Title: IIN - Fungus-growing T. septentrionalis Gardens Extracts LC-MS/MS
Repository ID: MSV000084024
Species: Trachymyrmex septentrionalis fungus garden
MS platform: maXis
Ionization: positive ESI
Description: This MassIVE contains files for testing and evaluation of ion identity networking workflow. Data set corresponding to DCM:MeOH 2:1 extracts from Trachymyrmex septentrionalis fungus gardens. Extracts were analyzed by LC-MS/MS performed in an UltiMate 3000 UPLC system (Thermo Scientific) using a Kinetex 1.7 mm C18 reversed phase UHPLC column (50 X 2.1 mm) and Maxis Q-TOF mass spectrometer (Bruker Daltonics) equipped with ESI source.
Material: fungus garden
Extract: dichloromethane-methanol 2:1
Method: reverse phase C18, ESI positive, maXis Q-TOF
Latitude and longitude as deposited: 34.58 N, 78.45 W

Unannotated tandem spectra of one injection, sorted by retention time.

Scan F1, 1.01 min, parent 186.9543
Strong (above 10% of base peak): 155.963, 154.964, 144.920, 131.977, 128.934, 124.948, 118.963, 118.941, 116.972, 114.959, 105.934, 100.931, 99.960, 97.967.

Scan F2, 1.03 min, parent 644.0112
Strong (above 10% of base peak): 644.015, 602.029, 517.960, 440.938, 355.947, 248.981, 243.933, 170.950, 123.998. Weak (below 10%): 586.649, 583.099, 518.020, 373.968, 245.942.

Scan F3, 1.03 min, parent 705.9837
Strong (above 10% of base peak): 705.980, 686.974, 685.983, 646.026, 644.037, 641.972, 622.023, 602.028, 552.950, 522.735, 446.723. Weak (below 10%): 703.840, 686.069, 639.958.

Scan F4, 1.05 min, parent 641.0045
Strong (above 10% of base peak): 602.025, 540.012. Weak (below 10%): 623.010, 603.100, 603.037, 581.992, 542.006, 467.787, 455.985, 435.983, 412.987, 291.048, 279.052, 156.893.

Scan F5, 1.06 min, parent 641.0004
Strong (above 10% of base peak): 640.991, 603.018, 602.939, 602.028, 601.935, 539.020, 533.753, 518.019, 496.977, 320.989, 290.981, 288.937, 173.126. Weak (below 10%): 637.937.

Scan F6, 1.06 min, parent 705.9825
Strong (above 10% of base peak): 705.975, 655.506, 646.019, 645.005, 644.086, 644.018, 643.951, 636.989, 603.032, 602.026, 569.287, 533.707, 518.013, 196.974.

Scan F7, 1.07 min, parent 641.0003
Strong (above 10% of base peak): 603.029, 602.843, 602.075, 602.018, 583.957, 478.854, 398.738. Weak (below 10%): 622.007, 617.980, 541.960, 538.032, 472.683, 443.153, 397.723.

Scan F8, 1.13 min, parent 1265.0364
Strong (above 10% of base peak): 918.136, 645.021, 644.015. Weak (below 10%): 1148.385, 1147.097, 924.587, 678.523, 646.010, 643.854, 625.035, 623.891, 618.474, 580.644, 321.023.

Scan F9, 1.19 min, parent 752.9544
Strong (above 10% of base peak): 731.941, 729.929, 709.990, 705.973, 622.025, 602.016, 540.008, 462.846, 426.817. Weak (below 10%): 723.993, 711.929, 698.933, 385.028, 310.792.

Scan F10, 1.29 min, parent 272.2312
Strong (above 10% of base peak): 228.178, 227.173, 211.170, 209.158, 195.136, 128.948, 117.066, 100.110. Weak (below 10%): 230.258, 221.959.

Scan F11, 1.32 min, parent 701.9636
Strong (above 10% of base peak): 644.010, 622.002, 603.035, 602.023, 583.233, 582.017, 521.078, 493.906, 476.782, 413.972, 383.264, 347.814, 154.029. Weak (below 10%): 561.989.

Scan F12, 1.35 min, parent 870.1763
Strong (above 10% of base peak): 762.002, 705.994, 250.158, 249.154. Weak (below 10%): 840.883, 717.832, 701.732, 699.658, 679.818, 641.773, 510.864, 250.811, 247.124, 215.027.

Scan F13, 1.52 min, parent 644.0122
Strong (above 10% of base peak): 644.007, 620.013, 603.001, 602.023, 455.969. Weak (below 10%): 583.879, 582.006, 538.003, 481.063, 456.005, 435.966, 387.048, 168.022, 168.003.

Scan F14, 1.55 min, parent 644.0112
Strong (above 10% of base peak): 644.002, 602.022, 517.999, 270.966, 125.993. Weak (below 10%): 642.017, 604.038, 603.044, 603.014, 553.764, 519.984, 353.014, 186.962, 165.002.

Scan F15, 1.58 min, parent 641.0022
Strong (above 10% of base peak): 641.005, 603.013, 602.027, 386.879, 353.839. Weak (below 10%): 630.991, 583.060, 581.265, 561.993, 548.779, 538.019, 469.789, 462.774, 435.975.

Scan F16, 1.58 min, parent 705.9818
Strong (above 10% of base peak): 705.986, 685.963, 645.005, 644.013, 622.037, 602.015, 517.981, 509.934, 341.244. Weak (below 10%): 582.017, 536.769, 522.013, 269.802, 203.991.

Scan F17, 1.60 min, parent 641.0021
Strong (above 10% of base peak): 640.998, 603.033, 602.029, 582.018, 309.926, 298.977. Weak (below 10%): 617.962, 562.045, 522.797, 518.016, 497.978, 467.870, 453.992, 226.934.

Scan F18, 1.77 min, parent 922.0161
Strong (above 10% of base peak): 922.008, 919.964, 656.467, 446.845, 320.987, 318.214, 253.029, 232.901, 202.882. Weak (below 10%): 850.737, 723.743, 709.913, 695.982, 576.737.

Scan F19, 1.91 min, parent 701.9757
Strong (above 10% of base peak): 685.972, 681.411, 661.007, 658.026, 645.048, 644.010, 602.022, 423.122, 285.956, 175.033. Weak (below 10%): 644.091, 575.943, 502.029, 493.886.

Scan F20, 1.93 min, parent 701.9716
Strong (above 10% of base peak): 695.886, 685.978, 655.187, 644.013, 622.008, 602.024, 600.655, 570.753, 528.889, 469.862, 467.931, 204.023. Weak (below 10%): 520.908, 276.967.

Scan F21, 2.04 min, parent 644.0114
Strong (above 10% of base peak): 644.007, 638.061, 617.970, 602.018, 597.089, 582.019, 581.966, 542.020, 517.948, 477.154, 433.980, 120.978. Weak (below 10%): 637.968, 455.987.

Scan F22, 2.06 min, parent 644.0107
Strong (above 10% of base peak): 644.012, 639.983, 637.976, 604.035, 603.045, 602.063, 602.018, 582.030, 518.014, 455.986, 404.185, 329.957, 288.913, 233.023.

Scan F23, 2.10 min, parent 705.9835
Strong (above 10% of base peak): 705.979, 685.983, 645.020, 644.005, 603.025, 602.013, 599.976, 582.010, 573.957, 388.901, 213.095, 168.011. Weak (below 10%): 703.020, 440.029.

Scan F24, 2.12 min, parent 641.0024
Strong (above 10% of base peak): 641.008, 602.021, 582.012, 521.998, 165.005. Weak (below 10%): 603.298, 603.049, 597.043, 595.849, 583.022, 539.900, 477.984, 462.714, 333.003.

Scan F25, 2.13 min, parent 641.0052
Strong (above 10% of base peak): 640.996, 603.025, 602.024, 522.951, 330.001. Weak (below 10%): 599.946, 581.808, 540.015, 521.156, 519.243, 477.975, 466.888, 427.222, 274.940.

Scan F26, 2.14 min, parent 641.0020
Strong (above 10% of base peak): 641.000, 604.038, 603.961, 603.021, 602.019, 601.969, 583.019, 540.021, 478.029, 435.995, 393.950, 328.002, 300.987, 125.993.

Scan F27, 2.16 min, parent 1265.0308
Strong (above 10% of base peak): 646.012, 645.022, 644.016, 624.796, 611.013, 548.988, 537.759. Weak (below 10%): 1197.798, 1025.280, 867.855, 663.568, 645.077, 622.040, 600.092.

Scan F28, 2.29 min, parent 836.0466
Strong (above 10% of base peak): 217.018, 216.029, 215.027. Weak (below 10%): 784.724, 772.009, 647.638, 644.030, 643.953, 641.576, 603.137, 576.164, 427.091, 420.962, 212.098.

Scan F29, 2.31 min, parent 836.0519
Strong (above 10% of base peak): 644.006, 217.027, 215.029. Weak (below 10%): 777.997, 711.945, 528.140, 515.131, 438.947, 381.034, 308.943, 283.031, 251.941, 236.953, 216.038.

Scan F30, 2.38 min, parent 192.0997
Strong (above 10% of base peak): 192.100, 175.082, 150.091, 149.084, 135.048. Weak (below 10%): 174.065, 136.119, 134.052.

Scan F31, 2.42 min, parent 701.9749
Strong (above 10% of base peak): 659.986, 646.033, 645.014, 644.005, 640.001, 603.004, 489.358, 427.795, 403.038, 299.319, 293.913. Weak (below 10%): 602.038, 602.000, 214.917.

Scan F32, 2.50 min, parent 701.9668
Strong (above 10% of base peak): 659.972, 645.006, 644.015, 622.030, 326.815. Weak (below 10%): 678.005, 643.952, 631.822, 626.694, 625.150, 624.751, 514.165.

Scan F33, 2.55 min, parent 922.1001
Strong (above 10% of base peak): 707.016, 302.072, 301.072. Weak (below 10%): 735.288, 705.985, 644.011, 558.950, 543.456, 500.998, 342.091, 304.064, 303.073, 299.139, 240.886.

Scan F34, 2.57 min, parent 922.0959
Strong (above 10% of base peak): 302.080, 301.071. Weak (below 10%): 753.026, 746.830, 713.954, 644.010, 622.064, 556.820, 555.477, 501.976, 351.055, 323.058, 304.079, 276.958.

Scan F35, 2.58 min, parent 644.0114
Strong (above 10% of base peak): 644.015, 603.013, 602.021, 582.014, 335.045. Weak (below 10%): 625.360, 617.326, 539.999, 482.760, 481.989, 477.999, 371.067, 332.946, 228.905.

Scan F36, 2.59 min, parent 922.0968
Strong (above 10% of base peak): 539.042, 514.946, 443.540, 434.842, 302.076, 301.071. Weak (below 10%): 804.020, 643.999, 536.878, 438.962, 409.176, 316.973, 299.037, 226.031.

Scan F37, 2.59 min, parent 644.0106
Strong (above 10% of base peak): 644.015, 639.979, 603.012, 602.029, 582.011, 537.800, 518.007, 455.974, 290.009, 268.921. Weak (below 10%): 641.484, 582.060, 499.992, 241.045.

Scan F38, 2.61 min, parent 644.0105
Strong (above 10% of base peak): 644.003, 603.028, 602.018, 582.008, 520.008, 393.970, 296.208, 290.985, 280.977, 207.028. Weak (below 10%): 639.945, 602.275, 320.987, 233.834.

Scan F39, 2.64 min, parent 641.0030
Strong (above 10% of base peak): 641.001, 602.025, 518.007. Weak (below 10%): 603.011, 583.007, 582.006, 572.003, 562.011, 540.049, 540.006, 496.653, 456.988, 455.971, 371.986.

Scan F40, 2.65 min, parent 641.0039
Strong (above 10% of base peak): 603.001, 602.024, 582.000, 492.139, 378.812, 320.982. Weak (below 10%): 622.356, 621.720, 603.125, 596.185, 496.990, 404.998, 304.010, 298.761.

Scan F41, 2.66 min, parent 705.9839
Strong (above 10% of base peak): 705.977, 685.966, 645.005, 644.134, 644.009, 624.280, 622.057, 603.024, 602.025, 574.966, 555.956, 516.880, 481.002, 227.925.

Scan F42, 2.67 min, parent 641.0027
Strong (above 10% of base peak): 641.009, 603.030, 602.028, 540.007, 455.980, 393.973. Weak (below 10%): 597.161, 550.292, 541.978, 526.686, 519.035, 506.743, 298.985, 233.004.

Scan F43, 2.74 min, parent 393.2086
Strong (above 10% of base peak): 393.213, 319.068, 311.114, 307.087, 290.988, 279.092, 271.818, 270.976, 229.909, 216.909, 192.932, 149.032, 145.826, 142.004.

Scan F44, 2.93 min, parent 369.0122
Strong (above 10% of base peak): 349.011, 303.077, 299.093, 297.989, 290.981, 287.038, 279.976, 270.148, 251.954, 244.127, 199.972, 181.057, 132.986, 100.957.

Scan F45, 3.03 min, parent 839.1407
Strong (above 10% of base peak): 644.015, 622.044, 219.119, 218.114. Weak (below 10%): 800.872, 758.769, 752.205, 650.254, 597.792, 541.018, 487.406, 284.165, 218.013, 196.855.

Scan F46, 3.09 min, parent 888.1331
Strong (above 10% of base peak): 645.015, 644.010, 267.107. Weak (below 10%): 654.325, 643.952, 623.046, 523.829, 521.045, 478.163, 313.164, 268.108, 240.895, 210.890, 164.963.

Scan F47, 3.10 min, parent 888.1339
Strong (above 10% of base peak): 782.598, 703.076, 683.910, 662.243, 645.002, 644.006, 582.685, 452.541, 268.110, 267.107, 240.900, 240.092, 204.888. Weak (below 10%): 754.569.

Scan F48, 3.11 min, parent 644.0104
Strong (above 10% of base peak): 644.013, 641.000, 603.025, 602.022, 599.960, 582.023, 541.999, 455.971. Weak (below 10%): 641.490, 602.151, 540.007, 435.975, 332.945, 291.939.

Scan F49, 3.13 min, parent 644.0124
Strong (above 10% of base peak): 644.010, 603.029, 602.026, 582.020, 254.024. Weak (below 10%): 639.979, 619.986, 602.125, 562.001, 518.001, 352.946, 320.948, 214.860, 209.940.

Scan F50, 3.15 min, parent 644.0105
Strong (above 10% of base peak): 639.977, 604.024, 603.025, 602.024, 582.019, 539.996, 518.019, 455.987, 373.964, 268.929, 249.976. Weak (below 10%): 640.008, 619.957, 602.246.

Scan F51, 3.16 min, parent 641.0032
Strong (above 10% of base peak): 640.998, 603.030, 602.021, 583.026, 562.006. Weak (below 10%): 623.019, 619.964, 604.021, 601.943, 582.005, 540.034, 519.992, 338.999, 318.995.

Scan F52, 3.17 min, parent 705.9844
Strong (above 10% of base peak): 685.965, 644.999, 644.227, 644.006, 622.030, 602.017, 543.297, 531.161, 530.773, 526.890, 386.936, 289.937, 259.069. Weak (below 10%): 553.984.

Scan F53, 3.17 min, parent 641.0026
Strong (above 10% of base peak): 641.006, 602.025. Weak (below 10%): 619.964, 603.035, 603.020, 582.021, 540.017, 518.841, 510.001, 505.909, 479.120, 477.981, 458.967, 310.989.

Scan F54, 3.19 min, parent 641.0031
Strong (above 10% of base peak): 641.006, 603.019, 602.025, 562.012. Weak (below 10%): 628.737, 558.016, 540.016, 518.014, 475.992, 455.985, 446.915, 412.744, 224.016, 123.991.

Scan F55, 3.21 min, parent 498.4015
Strong (above 10% of base peak): 454.344, 453.345, 336.225, 326.277, 228.163, 227.198, 210.147. Weak (below 10%): 455.118, 453.270, 308.271, 226.188, 211.137, 209.159, 111.047.

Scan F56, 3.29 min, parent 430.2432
Strong (above 10% of base peak): 216.122, 159.065, 123.116, 115.037, 102.089. Weak (below 10%): 311.993, 242.137, 217.210, 217.129, 186.941, 160.062, 159.109, 102.112, 99.043.

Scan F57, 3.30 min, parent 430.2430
Strong (above 10% of base peak): 216.120, 159.062, 123.113, 115.036. Weak (below 10%): 340.107, 319.089, 280.989, 255.154, 216.160, 204.979, 144.082, 126.052, 99.044, 95.085.

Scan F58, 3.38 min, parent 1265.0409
Strong (above 10% of base peak): 645.028, 644.016, 643.894. Weak (below 10%): 812.871, 801.901, 741.052, 646.021, 645.171, 644.507, 638.753, 629.381, 621.134, 546.672, 315.225.

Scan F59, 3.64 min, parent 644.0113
Strong (above 10% of base peak): 644.020, 641.003, 639.962, 603.027, 602.024, 582.020, 542.000, 518.000, 508.532. Weak (below 10%): 561.996, 494.450, 485.458, 287.205, 274.937.

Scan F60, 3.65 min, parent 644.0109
Strong (above 10% of base peak): 644.008, 641.016, 639.958, 638.986, 637.975, 603.021, 602.018, 582.022, 520.000, 518.996, 313.188, 289.099, 167.999, 125.992.

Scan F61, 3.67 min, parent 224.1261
Strong (above 10% of base peak): 224.125, 209.103, 196.087, 195.088, 194.073, 153.078, 152.102, 150.090, 143.096, 137.105, 131.971, 119.082. Weak (below 10%): 152.048.

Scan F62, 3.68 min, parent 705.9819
Strong (above 10% of base peak): 705.973, 678.006, 645.008, 644.010, 622.026, 616.011, 603.024, 602.020, 596.102, 535.188, 533.953, 372.868. Weak (below 10%): 582.009, 269.043.

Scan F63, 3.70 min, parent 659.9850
Strong (above 10% of base peak): 637.953, 631.027, 619.996, 603.073, 602.021, 601.891, 597.958, 562.003, 537.294, 467.138, 270.999, 125.982. Weak (below 10%): 641.517, 507.177.

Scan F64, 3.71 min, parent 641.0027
Strong (above 10% of base peak): 602.020. Weak (below 10%): 637.977, 604.044, 604.000, 603.049, 603.013, 582.011, 562.001, 542.002, 538.010, 498.985, 459.101, 425.695, 270.966.

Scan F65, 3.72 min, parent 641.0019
Strong (above 10% of base peak): 641.000, 603.023, 602.019, 582.024. Weak (below 10%): 630.955, 608.860, 603.275, 542.010, 529.101, 480.701, 435.965, 393.975, 330.934, 313.144.

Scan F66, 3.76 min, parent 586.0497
Strong (above 10% of base peak): 586.046, 558.018, 557.976, 544.262, 498.824, 497.016, 476.008, 431.117, 428.677, 413.984, 290.932, 208.924, 204.059, 125.057.

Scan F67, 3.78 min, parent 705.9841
Strong (above 10% of base peak): 705.990, 685.980, 679.977, 645.024, 644.018, 623.037, 602.034, 582.010, 459.195, 366.975, 314.945, 300.976, 267.080, 209.135.

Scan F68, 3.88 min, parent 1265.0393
Strong (above 10% of base peak): 1141.440, 890.598, 888.646, 778.210, 644.018, 518.964, 295.067. Weak (below 10%): 943.751, 820.852, 739.695, 623.336, 622.021, 457.003, 180.055.

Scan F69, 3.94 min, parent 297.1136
Strong (above 10% of base peak): 297.111, 249.113, 176.107, 167.063, 166.063, 163.024, 160.072, 157.009, 143.067, 140.921, 95.083. Weak (below 10%): 275.893, 159.111, 149.928.

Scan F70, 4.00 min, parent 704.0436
Strong (above 10% of base peak): 659.983, 645.025, 644.005, 639.387, 622.028, 582.035, 459.107, 415.145, 378.133, 235.982. Weak (below 10%): 685.980, 602.006, 477.995, 232.843.

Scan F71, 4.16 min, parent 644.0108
Strong (above 10% of base peak): 644.018, 602.028, 582.012, 540.014. Weak (below 10%): 553.518, 517.999, 385.163, 329.995, 309.958, 304.055, 283.122, 234.968, 204.959, 168.863.

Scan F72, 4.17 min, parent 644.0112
Strong (above 10% of base peak): 644.008, 602.023, 455.991, 269.993. Weak (below 10%): 599.931, 582.310, 582.017, 498.029, 477.992, 460.984, 393.967, 290.977, 288.978, 268.914.

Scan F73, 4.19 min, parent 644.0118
Strong (above 10% of base peak): 644.015, 639.981, 619.967, 603.038, 602.021, 562.004, 541.014, 540.009, 518.006, 455.985, 351.985. Weak (below 10%): 470.015, 466.099, 350.949.

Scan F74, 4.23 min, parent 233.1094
Strong (above 10% of base peak): 233.106, 152.033, 151.031. Weak (below 10%): 190.131, 153.025, 124.023, 109.011.

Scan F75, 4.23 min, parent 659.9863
Strong (above 10% of base peak): 650.012, 641.009, 622.067, 603.019, 602.012, 582.161, 538.173, 518.989, 458.972, 393.974, 317.017, 265.195, 203.055, 160.987.

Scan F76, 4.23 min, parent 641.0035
Strong (above 10% of base peak): 603.019, 602.019, 414.958, 330.930, 265.981. Weak (below 10%): 631.492, 519.973, 517.994, 482.121, 471.019, 305.974, 297.136, 233.256, 226.957.

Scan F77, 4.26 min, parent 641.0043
Strong (above 10% of base peak): 603.026, 602.019, 479.003. Weak (below 10%): 637.955, 600.075, 578.752, 563.019, 520.002, 519.206, 456.019, 410.798, 408.898, 395.022, 332.009.

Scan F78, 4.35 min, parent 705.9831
Strong (above 10% of base peak): 705.974, 685.968, 685.920, 684.968, 645.991, 645.016, 644.006, 602.019, 582.019, 535.468, 531.069, 488.803, 341.163. Weak (below 10%): 474.676.

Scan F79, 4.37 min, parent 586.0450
Strong (above 10% of base peak): 573.197, 559.018, 558.016, 543.276, 419.087, 413.998, 413.967, 393.222, 373.936, 295.191, 226.093, 219.175, 204.132, 178.083.

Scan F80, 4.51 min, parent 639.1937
Strong (above 10% of base peak): 613.346, 602.030, 517.996, 461.108, 460.266, 455.988, 221.138, 178.114, 177.108, 168.104, 166.089, 133.083, 124.076, 113.058.

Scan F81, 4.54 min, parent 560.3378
Strong (above 10% of base peak): 525.289, 380.871, 371.219, 359.818, 265.172, 262.120, 239.083, 196.080, 177.111, 159.098, 146.091, 133.087, 131.070, 124.076.

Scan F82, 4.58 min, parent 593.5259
Strong (above 10% of base peak): 393.209, 337.105, 327.206, 321.119, 222.135, 221.139, 179.121, 177.111, 175.094, 155.093, 134.090, 133.085, 131.056, 124.080.

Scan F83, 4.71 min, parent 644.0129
Strong (above 10% of base peak): 644.006, 640.991, 640.013, 603.026, 602.056, 602.016, 453.950, 433.916, 352.922, 335.109, 330.995, 290.004, 238.115, 150.133.

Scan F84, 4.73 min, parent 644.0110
Strong (above 10% of base peak): 644.012, 602.038, 582.018, 540.008, 500.991, 457.984, 455.982, 406.960, 394.968, 393.974, 318.076, 292.074, 288.982, 268.882.

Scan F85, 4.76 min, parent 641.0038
Strong (above 10% of base peak): 640.998, 617.984, 603.030, 602.023, 601.954, 582.018, 373.878, 262.932. Weak (below 10%): 542.002, 518.015, 473.080, 456.004, 395.109, 133.084.

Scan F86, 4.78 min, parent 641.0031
Strong (above 10% of base peak): 603.033, 602.030, 490.973, 214.909, 198.938. Weak (below 10%): 640.996, 621.779, 602.351, 499.811, 455.218, 329.950, 305.121, 177.115, 134.103.

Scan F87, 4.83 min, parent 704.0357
Strong (above 10% of base peak): 672.340, 645.021, 644.010, 625.326, 615.047, 602.998, 488.831, 407.060, 402.838, 290.929, 277.131, 225.084. Weak (below 10%): 701.008, 303.108.

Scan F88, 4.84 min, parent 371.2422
Strong (above 10% of base peak): 371.239, 312.949. Weak (below 10%): 341.233, 338.200, 333.957, 313.023, 300.155, 279.982, 227.158, 226.923, 217.155, 187.999, 181.131, 159.116.

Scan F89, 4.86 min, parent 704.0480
Strong (above 10% of base peak): 645.026, 644.012, 643.190, 622.055, 557.332, 468.183, 448.932, 443.014, 331.213, 257.950, 224.031, 214.073, 207.140, 183.117.

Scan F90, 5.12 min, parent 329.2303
Strong (above 10% of base peak): 329.230, 327.349, 324.346, 281.135, 278.215, 239.104, 226.126, 206.147, 199.154, 176.974, 154.969, 149.054, 99.041. Weak (below 10%): 107.044.

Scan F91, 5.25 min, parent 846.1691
Strong (above 10% of base peak): 645.017, 644.013, 225.144. Weak (below 10%): 708.204, 680.004, 657.321, 622.033, 405.094, 382.044, 277.102, 227.108, 221.103, 202.089, 163.149.
